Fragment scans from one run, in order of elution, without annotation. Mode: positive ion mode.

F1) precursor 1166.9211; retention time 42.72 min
strong (>30%): 1149.8630 1150.7758
medium (5-30%): 309.3530 1149.2297 1151.8623
weak (<5%): 265.1595 353.2846 529.3730 617.4490 899.6050

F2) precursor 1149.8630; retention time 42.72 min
strong (>30%): 265.2792 339.3482 383.4214 397.4435 485.4189 617.6089 705.5512 899.4675 1061.7434 1105.5865

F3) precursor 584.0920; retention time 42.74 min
strong (>30%): 450.5139 458.9853
medium (5-30%): 177.1580 221.1610 243.2294 265.2397 354.7561 376.8556 539.8806 562.0923

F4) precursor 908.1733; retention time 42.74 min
strong (>30%): 341.0956 615.0361 889.0146
medium (5-30%): 323.0943 614.3455 616.0761 873.5357 887.7095
weak (<5%): 635.4310 906.0366

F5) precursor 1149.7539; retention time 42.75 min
strong (>30%): 309.2603 339.4031 353.2347 397.0261 441.2213 529.5256 899.5029 1061.8462 1105.8411 1124.9126

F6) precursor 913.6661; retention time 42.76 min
strong (>30%): 363.0969 637.4139
medium (5-30%): 638.4542 639.3857 640.4379
weak (<5%): 271.0679 364.0768 621.4462

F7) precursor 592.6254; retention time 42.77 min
strong (>30%): 459.0557 583.9854 584.6360
medium (5-30%): 273.7565 399.0012
weak (<5%): 251.8047 295.7935 459.9939 540.1263 575.5120

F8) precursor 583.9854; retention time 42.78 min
strong (>30%): 450.4880 459.0171
medium (5-30%): 221.2264 251.7209 273.8028 354.8725 376.9024 399.0347 540.0943 562.2152

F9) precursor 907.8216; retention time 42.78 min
strong (>30%): 341.1045 615.0507
medium (5-30%): 323.1410 614.4286 886.5954 887.8235 888.7844 889.4368
weak (<5%): 615.9472 905.7666

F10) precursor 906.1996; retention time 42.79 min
strong (>30%): 871.6739 885.6063
medium (5-30%): 249.0616 872.6855 886.6870 887.7324
weak (<5%): 250.0434 251.0515 735.7707 870.9446

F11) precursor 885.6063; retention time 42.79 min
strong (>30%): 249.1161 338.3566 529.4542 530.4447 585.6982 586.4354 587.5185 604.5458
medium (5-30%): 250.1666 251.1883

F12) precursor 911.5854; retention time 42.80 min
strong (>30%): 363.1349 637.3503
medium (5-30%): 341.0811 638.3796
weak (<5%): 271.0872 364.2409 615.1544 616.1848

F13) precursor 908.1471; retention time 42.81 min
strong (>30%): 341.1491 615.0555
medium (5-30%): 323.1478 342.1883 614.2794 616.0132 888.8631 889.5325 890.1826
weak (<5%): 887.5696

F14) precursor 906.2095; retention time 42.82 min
strong (>30%): 871.6274 885.5970 886.6334
medium (5-30%): 249.0989 250.1142 341.0260 872.6689 887.7261
weak (<5%): 250.9704 614.9893

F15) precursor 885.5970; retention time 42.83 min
strong (>30%): 249.0408 529.5451 530.4344 531.4627 587.5199
medium (5-30%): 250.1313 251.1894 586.5400 604.4282 605.5411

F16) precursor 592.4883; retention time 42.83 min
strong (>30%): 584.1323
medium (5-30%): 459.0777 585.0638
weak (<5%): 229.7779 273.8092 295.7714 339.4123 398.9865 540.1719 575.4061

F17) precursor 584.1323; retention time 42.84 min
strong (>30%): 459.0381
medium (5-30%): 133.1360 177.1145 221.1501 251.7516 273.7484 354.9289 376.9777 450.4130 562.1230

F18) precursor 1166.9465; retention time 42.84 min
strong (>30%): 1149.7112 1150.7305
medium (5-30%): 955.7455 1151.8177 1164.0018
weak (<5%): 265.3169 339.2710 383.3125 397.2910 1147.8070

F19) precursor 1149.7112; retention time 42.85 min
strong (>30%): 265.1931 309.3768 383.2441 485.5214 617.3358 705.4283 885.8417 899.7009 1061.0674 1105.8179

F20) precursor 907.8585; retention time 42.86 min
strong (>30%): 341.1426 615.0547
medium (5-30%): 614.3642 616.1141 887.8952 889.0808
weak (<5%): 249.0490 305.1866 323.1846 886.8903

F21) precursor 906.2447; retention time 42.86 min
strong (>30%): 871.5692 885.5685
medium (5-30%): 249.1265 341.1074 615.0754 872.5837 886.6978 887.7001
weak (<5%): 250.0361 251.0410

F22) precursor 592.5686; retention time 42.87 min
strong (>30%): 459.0685 583.8780 584.6533
medium (5-30%): 273.7772
weak (<5%): 229.8732 251.8257 295.8217 398.8392 459.9406 562.2510

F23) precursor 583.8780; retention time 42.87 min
strong (>30%): 458.9511
medium (5-30%): 133.1208 221.1754 243.1139 354.9094 376.8723 399.0501 450.2733 451.0145 540.0352

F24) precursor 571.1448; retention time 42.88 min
strong (>30%): 341.9340 450.3584 458.8419
medium (5-30%): 221.2517 229.7495 357.3207 363.8947 459.5561 527.0159 549.0805

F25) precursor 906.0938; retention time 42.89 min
strong (>30%): 871.7082 885.7070
medium (5-30%): 249.0661 341.2245 872.8223 886.6830 887.7664
weak (<5%): 250.1085 603.7853 615.0958

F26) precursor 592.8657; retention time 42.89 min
strong (>30%): 583.9806 584.6987
medium (5-30%): 459.1005 460.0123
weak (<5%): 251.8663 355.1452 398.7781 562.1755 575.2300 576.1888

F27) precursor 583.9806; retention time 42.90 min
strong (>30%): 450.3087 458.8087 459.4319
medium (5-30%): 221.0819 229.7631 251.7541 273.8826 398.9035 450.9583 540.1451

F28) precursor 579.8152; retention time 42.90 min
strong (>30%): 570.9948 571.6769
medium (5-30%): 459.1186
weak (<5%): 295.9029 342.0226 385.9477 460.0163 527.2548 549.2004 562.4067

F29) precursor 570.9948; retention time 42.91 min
strong (>30%): 341.9493 459.0302
medium (5-30%): 221.0975 251.7684 313.3862 319.8683 363.9520 450.2833 526.8959 549.2316

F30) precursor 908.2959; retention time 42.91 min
strong (>30%): 341.0244 615.0821 888.8997
medium (5-30%): 342.1554 614.3445 616.0524 890.0633
weak (<5%): 323.2199 887.7141 905.7045

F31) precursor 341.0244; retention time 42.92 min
strong (>30%): 187.1262 249.0297 323.1053
medium (5-30%): 305.0878 309.1065
weak (<5%): 168.9983 291.0386 324.1022

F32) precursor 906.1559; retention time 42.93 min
strong (>30%): 871.7068 885.6810
medium (5-30%): 249.1037 341.0938 614.9857 871.0703 872.7764 886.6440 887.6787
weak (<5%): 250.0936

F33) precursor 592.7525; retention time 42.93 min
strong (>30%): 459.0953 584.0038 584.6530
medium (5-30%): 273.7599 295.8389 583.1091
weak (<5%): 251.7803 354.9959 376.9978 459.9212

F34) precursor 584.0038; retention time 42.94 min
strong (>30%): 458.9978
medium (5-30%): 133.1449 221.1360 229.8376 243.1302 273.8322 376.9531 399.0271 450.5274 540.0340

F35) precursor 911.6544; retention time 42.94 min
strong (>30%): 363.0852 637.3780
medium (5-30%): 638.4225
weak (<5%): 271.1087 364.0837

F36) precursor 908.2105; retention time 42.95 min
strong (>30%): 341.0678 615.0894
medium (5-30%): 323.1517 342.1734 614.3316 616.2087 887.7988 889.1137
weak (<5%): 888.4877 890.1873

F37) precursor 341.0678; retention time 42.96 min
strong (>30%): 187.0391 249.1112 323.1650
medium (5-30%): 305.1215 309.1975
weak (<5%): 291.1113 324.1261

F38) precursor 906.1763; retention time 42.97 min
strong (>30%): 871.6251 885.6075 886.7325
medium (5-30%): 249.0741 341.1088 615.0659 872.6677 887.6821
weak (<5%): 888.7778 903.9164

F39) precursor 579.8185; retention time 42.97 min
strong (>30%): 570.9294 571.6497
medium (5-30%): 386.0709 459.1279
weak (<5%): 273.7396 342.1127 364.0373 408.0169 527.2203 562.3441

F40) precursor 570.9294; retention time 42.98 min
strong (>30%): 459.0189
medium (5-30%): 221.1332 251.7477 265.2142 273.7291 319.8559 341.7338 363.8623 385.7030 527.1614

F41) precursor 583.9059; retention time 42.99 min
strong (>30%): 450.4999 459.0510
medium (5-30%): 221.2036 229.7667 339.2913 354.8915 377.2058 398.8008 540.0114 561.8578

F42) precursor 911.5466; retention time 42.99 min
strong (>30%): 363.1064 637.3143
medium (5-30%): 638.3644
weak (<5%): 364.1407

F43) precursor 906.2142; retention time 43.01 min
strong (>30%): 871.6469 885.5979 886.6964
medium (5-30%): 249.1386 341.1237 615.0700 872.7090 887.6686
weak (<5%): 250.2457 735.6939

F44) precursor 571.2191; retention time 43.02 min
strong (>30%): 450.4787 458.8542
medium (5-30%): 133.1340 177.1276 221.1280 341.9240 357.2341 363.9702 527.1362 548.9445

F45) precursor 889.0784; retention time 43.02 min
strong (>30%): 305.1865 341.1795 549.6860 829.7348 869.5046 870.5615 871.7180 886.8738
medium (5-30%): 615.5025 830.5753

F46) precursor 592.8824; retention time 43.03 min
strong (>30%): 583.9520 584.6548
medium (5-30%): 459.0861
weak (<5%): 273.9143 377.0386 398.6805 450.4372 460.0063 562.2257 585.6203

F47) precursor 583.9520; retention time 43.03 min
strong (>30%): 459.0489
medium (5-30%): 177.1915 207.7981 221.2588 295.7486 354.9283 376.6869 450.3911 451.0172 540.1592

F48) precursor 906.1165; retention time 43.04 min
strong (>30%): 871.7794 885.7065 886.6683
medium (5-30%): 249.1309 341.1998 615.0605 872.7671 887.6894
weak (<5%): 604.5655 735.7392

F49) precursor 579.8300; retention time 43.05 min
strong (>30%): 571.0332 571.6398
medium (5-30%): 459.0900
weak (<5%): 251.8574 295.8023 341.9532 363.6894 385.9880 460.0207 527.1381

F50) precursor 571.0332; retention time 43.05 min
strong (>30%): 450.4658 459.0068
medium (5-30%): 221.2429 251.7356 273.7570 319.8300 341.8040 363.9226 385.6736 548.8860

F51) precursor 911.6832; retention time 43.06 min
strong (>30%): 363.0185 637.4238
medium (5-30%): 638.3951
weak (<5%): 271.0590 364.0972

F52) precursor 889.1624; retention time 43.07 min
strong (>30%): 341.1644 549.5239 830.7039 869.5051
medium (5-30%): 305.1824 323.0755 829.6936 870.5765 871.4780 886.6830

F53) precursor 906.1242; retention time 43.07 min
strong (>30%): 871.6218 885.5862
medium (5-30%): 249.1105 341.0984 615.2606 872.6658 886.6657 887.6848
weak (<5%): 614.6302 871.0208

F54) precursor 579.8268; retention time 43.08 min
strong (>30%): 571.0286 571.6502
medium (5-30%): 459.0919
weak (<5%): 251.8478 273.8737 341.9509 364.0262 407.9237 460.1408 527.2011

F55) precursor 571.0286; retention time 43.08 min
strong (>30%): 341.8645 363.8543 458.8134 459.4550
medium (5-30%): 221.2061 229.8472 319.9365 385.9362 450.3295 527.1024

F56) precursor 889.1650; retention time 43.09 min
strong (>30%): 341.2207
medium (5-30%): 291.1356 305.1007 323.1870 549.6454 614.9598 829.6454 869.6423 870.7614 871.6400

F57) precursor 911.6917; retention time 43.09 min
strong (>30%): 363.1484 637.2834
medium (5-30%): 638.3439
weak (<5%): 270.9783 364.1876

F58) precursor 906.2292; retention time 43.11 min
strong (>30%): 871.7187 885.6817 886.7473
medium (5-30%): 249.1036 341.1526 614.8830 872.6636 887.6939
weak (<5%): 604.6375 889.4504

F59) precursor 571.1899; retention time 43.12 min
strong (>30%): 450.5372 458.9782
medium (5-30%): 221.2190 229.7822 319.7181 341.8901 363.7810 385.9898 526.8740 549.0801

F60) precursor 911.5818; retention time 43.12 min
strong (>30%): 363.1064 637.3882
medium (5-30%): 638.3757
weak (<5%): 271.0174 364.1423

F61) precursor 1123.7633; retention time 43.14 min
strong (>30%): 309.2573 313.2188 353.2644 357.3882 397.2986 485.4153 529.3646 705.3884 947.7397 1079.9126

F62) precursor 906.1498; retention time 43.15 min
strong (>30%): 871.6230 885.6335 886.7381
medium (5-30%): 249.0151 341.1047 614.8596 872.6909 887.7605
weak (<5%): 250.0362 251.1342

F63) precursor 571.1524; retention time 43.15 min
strong (>30%): 450.4372 458.8428 459.5372
medium (5-30%): 221.1857 229.7611 273.7479 319.8935 341.7469 363.8900 527.1471

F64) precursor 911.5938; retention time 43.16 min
strong (>30%): 363.0864 637.4062
medium (5-30%): 638.3553
weak (<5%): 271.1077 364.1638

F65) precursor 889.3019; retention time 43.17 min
strong (>30%): 341.1316
medium (5-30%): 249.0641 305.1027 323.2336 549.5988 614.9362 829.6169 869.3779 870.5893 871.7167

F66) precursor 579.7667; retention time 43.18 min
strong (>30%): 571.0336 571.6918
medium (5-30%): 385.9523 459.0892
weak (<5%): 251.7559 342.0548 450.2846 527.2794 549.2361 562.2637

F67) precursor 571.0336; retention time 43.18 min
strong (>30%): 450.5023 458.8051 459.5118
medium (5-30%): 273.7759 319.9170 341.7260 363.9013 386.0920 527.1050 548.9313

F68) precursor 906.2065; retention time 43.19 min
strong (>30%): 871.6172 885.6277 886.6839
medium (5-30%): 249.1092 341.1485 614.9724 872.6953 887.7964
weak (<5%): 604.7277 735.6397

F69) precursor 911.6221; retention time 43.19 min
strong (>30%): 363.1064 637.3196
medium (5-30%): 638.3497
weak (<5%): 271.1074 364.1035

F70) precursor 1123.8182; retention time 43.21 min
strong (>30%): 265.2255 309.1917 353.4193 397.3712 529.3809 533.8489 573.3364 793.4170 899.6815 1079.8003

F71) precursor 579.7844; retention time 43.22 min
strong (>30%): 570.9669 571.6169
medium (5-30%): 341.9756 459.0803
weak (<5%): 251.8264 273.8632 357.2447 459.9952 549.1638 562.1884

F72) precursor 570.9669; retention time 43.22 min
strong (>30%): 450.4171 458.9429
medium (5-30%): 221.1699 229.7413 319.8350 341.7044 363.8484 385.8888 527.0638 548.8946

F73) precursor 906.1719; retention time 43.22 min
strong (>30%): 871.6130 885.6132 886.6212
medium (5-30%): 249.1377 341.0983 614.8928 872.7632 887.7192
weak (<5%): 250.0896 251.1061

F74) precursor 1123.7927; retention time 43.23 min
strong (>30%): 309.3422 313.2470 353.2551 357.2907 441.3710 529.3654 573.4742 661.4446 1035.7805 1079.8518

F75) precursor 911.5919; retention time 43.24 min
strong (>30%): 363.1501 637.3531
medium (5-30%): 638.3395
weak (<5%): 271.0220 364.1492

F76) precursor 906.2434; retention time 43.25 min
strong (>30%): 871.7568 885.6309 886.7280
medium (5-30%): 249.1883 341.1749 615.0954 871.1345 872.6447 887.6445 888.7342

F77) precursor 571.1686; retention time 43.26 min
strong (>30%): 341.8921 450.2755 458.8080 459.4636
medium (5-30%): 221.2089 273.7866 319.8749 363.7277 527.1045 548.9683

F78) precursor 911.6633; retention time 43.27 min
strong (>30%): 363.0638 637.4376
medium (5-30%): 638.4272
weak (<5%): 271.0128 364.1092

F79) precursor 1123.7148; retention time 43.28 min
strong (>30%): 265.2736 313.2989 357.3599 533.4671 617.5026 899.5820 903.6418 991.6474 1035.4952 1079.7421

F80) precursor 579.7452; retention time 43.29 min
strong (>30%): 570.9987 571.6375
medium (5-30%): 459.0699
weak (<5%): 273.8508 342.0712 364.0149 385.7255 407.9158 527.2647 549.1325

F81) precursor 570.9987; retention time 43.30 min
strong (>30%): 341.9179 459.0168
medium (5-30%): 221.1483 313.3158 319.7592 357.3022 363.7735 385.8568 450.3349 527.1448

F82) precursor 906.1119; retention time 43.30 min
strong (>30%): 871.7419 885.6961
medium (5-30%): 249.0938 341.1203 614.8381 872.7092 886.7612 887.7459
weak (<5%): 251.0689 888.7263

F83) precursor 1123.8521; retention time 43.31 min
strong (>30%): 309.2352 357.2675 397.3749 441.3986 485.2596 529.3123 573.4020 661.5744 899.4609 1079.7283

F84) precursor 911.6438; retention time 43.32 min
strong (>30%): 363.1321 637.3068
medium (5-30%): 638.3507
weak (<5%): 271.1161 364.1373 621.3822

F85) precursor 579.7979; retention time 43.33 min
strong (>30%): 571.0067 571.6356
medium (5-30%): 364.0426 459.0739
weak (<5%): 251.8274 342.0312 357.2681 385.7730 407.9793 549.1988

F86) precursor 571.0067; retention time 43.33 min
strong (>30%): 450.4512 458.9953
medium (5-30%): 221.1733 251.8309 273.8185 341.8448 363.9709 385.8760 526.9531 549.1685

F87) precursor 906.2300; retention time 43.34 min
strong (>30%): 871.5669 885.5947
medium (5-30%): 249.0636 340.9979 614.9628 872.7222 886.6758 887.6459
weak (<5%): 251.0865 889.4294

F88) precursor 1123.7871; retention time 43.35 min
strong (>30%): 309.2596 313.2106 357.2824 397.2794 441.3005 485.3680 529.2870 617.5566 661.3837 841.5794

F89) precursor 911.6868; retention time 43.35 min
strong (>30%): 363.0847 637.3132
medium (5-30%): 638.3207
weak (<5%): 364.1362 621.4142 635.4269

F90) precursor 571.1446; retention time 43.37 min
strong (>30%): 459.0059
medium (5-30%): 221.2643 229.7710 319.9513 341.8318 357.2302 363.9088 450.5107 527.1693 549.1196

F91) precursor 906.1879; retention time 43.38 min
strong (>30%): 871.6639 885.6928
medium (5-30%): 249.0115 341.0630 615.0264 872.7814 885.0696 886.7290 887.5074
weak (<5%): 873.6873

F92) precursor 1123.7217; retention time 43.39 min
strong (>30%): 265.2308 309.2618 313.3888 397.4341 573.3371 749.6096 899.6583 1017.5659 1035.6879 1080.7423

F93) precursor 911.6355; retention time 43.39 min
strong (>30%): 363.1533 637.3397
medium (5-30%): 638.3866
weak (<5%): 271.1342 364.1619 621.4078 635.3347

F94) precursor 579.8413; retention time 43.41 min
strong (>30%): 570.9393 571.6329
medium (5-30%): 459.0882
weak (<5%): 251.8715 342.0211 363.7733 385.7199 460.0256 527.1155 549.1450

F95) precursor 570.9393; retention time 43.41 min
strong (>30%): 450.5196 458.9785
medium (5-30%): 133.1627 177.1926 221.1971 229.7521 341.9299 357.3058 363.8184 548.8990

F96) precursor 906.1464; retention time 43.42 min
strong (>30%): 871.7141 885.7009
medium (5-30%): 249.1228 341.1152 614.9999 872.6966 886.6789 887.7198
weak (<5%): 251.0664 903.7702

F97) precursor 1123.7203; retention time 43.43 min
strong (>30%): 309.2597 353.3615 357.1808 397.3690 529.3072 573.4176 899.7176 929.5573 1035.7363 1079.6682

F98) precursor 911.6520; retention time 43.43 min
strong (>30%): 363.0821 637.3854
medium (5-30%): 621.4076 635.4097 638.3232
weak (<5%): 271.1036 364.2526

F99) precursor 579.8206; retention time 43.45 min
strong (>30%): 571.0009 571.6289
medium (5-30%): 385.8843 459.0895
weak (<5%): 229.7800 251.8128 295.8358 341.9682 549.2784 562.2862

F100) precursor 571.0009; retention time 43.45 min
strong (>30%): 450.3195 458.9979
medium (5-30%): 221.2266 229.7903 273.8448 341.9864 357.3066 363.7384 385.8961 527.1243

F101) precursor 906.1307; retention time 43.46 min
strong (>30%): 871.6818 885.6209
medium (5-30%): 249.0816 341.0950 614.9727 872.6850 886.6896 887.7261
weak (<5%): 604.7453 903.8309

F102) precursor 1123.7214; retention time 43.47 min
strong (>30%): 313.3399 353.2249 357.3090 397.2625 441.4605 529.3611 617.4467 621.0143 899.6331 1035.6150

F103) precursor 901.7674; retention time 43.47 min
strong (>30%): 869.7499 883.6318 884.6943
medium (5-30%): 249.0525 870.7070
weak (<5%): 231.0863 733.6826

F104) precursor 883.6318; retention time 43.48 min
strong (>30%): 249.0506 529.3412 585.4846
medium (5-30%): 231.1538 337.3737 357.2061 530.4482 571.5448 586.5660 603.4845

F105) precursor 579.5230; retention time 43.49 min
strong (>30%): 570.9883 571.6837
medium (5-30%): 459.0712
weak (<5%): 251.8422 341.7403 363.7721 385.8742 450.4649 459.9640 562.2244

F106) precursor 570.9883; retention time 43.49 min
strong (>30%): 459.0198
medium (5-30%): 177.2207 221.2244 251.7921 319.8058 341.9510 363.7544 450.2773 526.9985 549.1517

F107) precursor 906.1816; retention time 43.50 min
strong (>30%): 871.6765 885.6135
medium (5-30%): 249.0464 341.0801 872.6653 886.6862 887.6373
weak (<5%): 250.0564 615.2567 635.4150

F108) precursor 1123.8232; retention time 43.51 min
strong (>30%): 309.3076 313.1986 353.3316 357.4164 441.2938 485.4357 573.3405 899.7685 1035.7351 1079.6987

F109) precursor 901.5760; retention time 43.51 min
strong (>30%): 869.7541 883.6662 884.6541
medium (5-30%): 249.0844 870.7271
weak (<5%): 733.7117

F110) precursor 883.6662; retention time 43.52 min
strong (>30%): 249.1151 337.3757 529.2806 585.5322
medium (5-30%): 231.0984 357.3937 449.4526 530.3181 586.4489 603.3636

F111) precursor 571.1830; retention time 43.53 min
strong (>30%): 341.7794 450.4418 458.8344 459.5410
medium (5-30%): 221.1246 229.8083 273.7574 319.9225 357.2220 363.9746

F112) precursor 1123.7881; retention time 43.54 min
strong (>30%): 265.2356 309.2023 313.2233 353.2763 485.4019 529.3966 859.7097 899.5403 1035.7405 1080.1738

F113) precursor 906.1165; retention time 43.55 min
strong (>30%): 871.5594 885.6251
medium (5-30%): 249.0898 341.0419 872.8084 886.6960 887.7245
weak (<5%): 250.0553 614.4645 635.3561

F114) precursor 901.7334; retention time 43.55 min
strong (>30%): 869.6823 883.6130 884.6661
medium (5-30%): 249.0889 870.6741
weak (<5%): 231.0732 733.6002

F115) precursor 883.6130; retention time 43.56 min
strong (>30%): 249.0324 529.3648 585.4215
medium (5-30%): 216.9681 231.0984 357.3958 449.4594 530.3297 586.4999 603.3637

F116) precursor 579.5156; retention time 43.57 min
strong (>30%): 570.9185 571.6027
medium (5-30%): 251.7849 341.9741 363.9733 386.0102 459.1004
weak (<5%): 273.8547 295.8052 549.3003

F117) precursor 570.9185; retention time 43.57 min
strong (>30%): 341.9196 458.8214
medium (5-30%): 243.0853 273.8320 313.3228 319.9517 363.7091 450.2933 526.9135 549.1208

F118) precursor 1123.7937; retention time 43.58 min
strong (>30%): 309.3302 353.1880 357.2159 397.3417 485.4221 661.6129 749.4758 899.7004 1035.7902 1079.8862

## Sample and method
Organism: Halococcoides cellulosivorans
Mass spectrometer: LTQ XL
Study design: Intact polar lipids of halo(alkali)philic archaea from hypersaline lakes were profiled, one run per strain. The design is a survey of lipid composition across species, with no experimental treatment.
Setting: hypersaline lake isolate
Material: archaeal biomass lipid extract
Study: Lipidome of archaea From Hypersaline Lakes2
